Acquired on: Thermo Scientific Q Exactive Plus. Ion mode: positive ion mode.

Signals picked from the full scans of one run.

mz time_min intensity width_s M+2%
160.097 3.06 9.6e5 11 -
188.071 3.08 8.6e5 88 -
233.150 3.20 2.1e6 7 -
219.134 3.22 1.1e6 8 -
143.118 3.22 1.0e6 8 -
318.166 3.30 6.5e5 12 -
247.129 3.34 2.1e6 8 -
205.097 3.34 1.5e6 88 -
316.139 3.36 9.2e5 21 -
271.081 3.38 4.0e6 14 2
243.134 3.38 1.8e6 9 -
212.149 3.39 9.6e5 11 -
88.076 3.42 2.1e6 31 -
346.197 3.45 4.7e5 11 -
290.171 3.49 4.9e5 11 -
209.102 3.52 2.2e6 9 -
118.086 3.58 2.7e6 11 -
88.076 3.63 2.0e6 8 -
91.039 3.63 5.8e5 12 -
203.139 3.66 2.0e6 7 -
143.118 3.69 5.3e5 6 -
233.150 3.71 1.5e6 7 -
98.512 3.72 2.0e6 87 -
127.039 3.77 1.7e6 26 -
350.171 3.77 8.1e5 5 -
247.112 3.77 4.6e5 20 -
229.155 3.79 1.5e6 9 -
118.086 3.80 2.6e6 6 -
219.087 3.80 1.0e6 7 -
247.129 3.83 2.5e6 6 11
173.165 3.87 5.7e5 6 -
285.108 3.87 5.4e5 5 -
360.213 3.89 6.2e5 6 -
208.061 3.90 3.0e6 6 -
162.055 3.90 7.6e5 6 -
290.171 3.90 4.9e5 6 -
118.086 3.91 2.6e6 19 -
243.134 3.92 1.6e6 6 -
238.071 3.92 6.0e5 6 -
167.045 3.97 1.6e6 6 2
346.197 3.99 8.1e5 4 -
88.076 4.02 2.1e6 28 -
218.103 4.02 1.1e6 5 -
246.145 4.07 5.9e5 5 -
288.192 4.07 4.8e5 5 -
237.124 4.09 1.2e6 4 -
255.134 4.10 2.2e6 6 -
115.095 4.11 1.3e6 35 -
290.171 4.11 8.0e5 5 -
318.166 4.11 5.6e5 5 -
148.112 4.11 5.0e5 6 -
236.116 4.18 1.0e6 4 -
211.108 4.18 9.0e5 55 -
88.076 4.20 2.2e6 8 -
360.213 4.20 6.7e5 4 -
248.114 4.21 1.3e6 4 -
299.124 4.22 1.2e6 4 -
260.161 4.22 4.7e5 4 -
332.218 4.29 1.2e6 4 -
235.118 4.33 3.0e6 4 -
274.176 4.33 1.6e6 4 -
86.096 4.34 8.1e5 15 -
304.187 4.34 7.6e5 5 -
288.108 4.35 2.5e6 5 -
316.139 4.35 1.6e6 9 3
375.187 4.35 1.1e6 5 -
475.171 4.35 1.1e6 5 -
253.071 4.35 5.4e5 6 -
499.228 4.35 4.8e5 6 -
237.160 4.36 1.9e6 4 -
318.166 4.36 1.3e6 5 -
318.202 4.36 5.1e5 4 -
127.075 4.40 1.2e6 5 -
302.207 4.40 9.9e5 5 -
192.065 4.42 1.1e6 5 -
238.071 4.42 7.1e5 6 -
348.176 4.42 6.9e5 7 -
346.197 4.43 7.1e5 4 -
261.131 4.47 8.4e5 5 -
294.145 4.47 5.8e5 4 -
89.060 4.47 5.3e5 14 -
133.086 4.47 4.9e5 6 -
261.145 4.48 3.1e6 4 -
298.097 4.48 7.3e5 4 -
120.081 4.48 7.2e5 6 -
288.192 4.49 8.2e5 4 -
205.087 4.51 5.1e5 9 -
88.076 4.52 2.5e6 19 -
409.187 4.53 4.0e6 4 3
118.086 4.53 2.8e6 111 -
146.060 4.53 2.4e6 4 -
159.092 4.53 2.0e6 4 -
118.065 4.53 1.4e6 5 -
132.081 4.53 1.2e6 4 -
130.065 4.53 1.1e6 6 -
144.081 4.53 9.7e5 4 -
206.095 4.53 7.9e5 4 -
275.110 4.55 2.2e6 4 -
86.097 4.55 7.8e5 46 -
360.213 4.55 6.2e5 4 -
